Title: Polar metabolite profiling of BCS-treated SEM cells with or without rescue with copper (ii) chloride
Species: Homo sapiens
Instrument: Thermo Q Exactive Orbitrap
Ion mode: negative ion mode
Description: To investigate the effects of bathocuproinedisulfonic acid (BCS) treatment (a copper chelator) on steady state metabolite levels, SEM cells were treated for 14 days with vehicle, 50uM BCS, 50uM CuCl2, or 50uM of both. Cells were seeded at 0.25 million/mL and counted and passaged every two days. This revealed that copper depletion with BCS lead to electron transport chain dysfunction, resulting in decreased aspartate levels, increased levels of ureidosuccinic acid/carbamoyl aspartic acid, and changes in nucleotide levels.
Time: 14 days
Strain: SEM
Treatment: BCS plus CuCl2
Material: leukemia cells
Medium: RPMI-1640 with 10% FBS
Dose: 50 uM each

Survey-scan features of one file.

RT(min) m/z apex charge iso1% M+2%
4.35 106.996 3.1e6 - - -
4.38 153.992 1.1e7 1 16 -
4.38 394.931 7.5e6 - - -
4.40 394.992 1.4e7 - - -
4.40 123.986 4.7e6 - - -
4.40 94.980 2.8e6 - - -
4.40 247.977 2.3e6 - - -
4.42 110.991 6.9e7 - - -
4.42 394.761 5.5e6 - - -
4.45 164.018 3.3e6 - - -
4.45 184.023 2.3e6 - - -
4.47 87.997 5.0e6 - - -
4.47 795.941 2.8e6 - - -
4.47 153.988 2.7e6 - - -
4.50 87.885 1.5e7 - - -
4.50 107.991 7.4e6 - - -
4.50 306.967 3.8e6 - - -
4.52 140.982 1.9e7 - - -
4.52 153.992 1.1e7 - - -
4.52 214.995 3.1e6 - - -
4.52 458.909 2.7e6 - - -
4.52 199.991 2.5e6 - - -
4.55 110.991 6.8e7 - - -
4.55 124.994 1.3e7 - - -
4.55 154.996 3.4e6 - - -
4.55 229.016 2.1e6 - - -
4.56 257.868 6.6e6 - - -
4.56 394.750 5.1e6 - - -
4.57 152.989 2.0e8 - - -
4.57 352.971 1.5e7 - - -
4.57 171.015 7.2e6 - - -
4.57 185.969 5.8e6 - - -
4.57 173.007 2.9e6 - - -
4.57 88.107 2.2e6 - - -
4.59 229.959 1.2e7 - - -
4.59 206.990 4.2e6 - - -
4.59 243.986 2.6e6 - - -
4.59 260.005 2.4e6 - - -
4.59 255.981 2.3e6 - - -
4.61 257.945 5.1e6 - - -
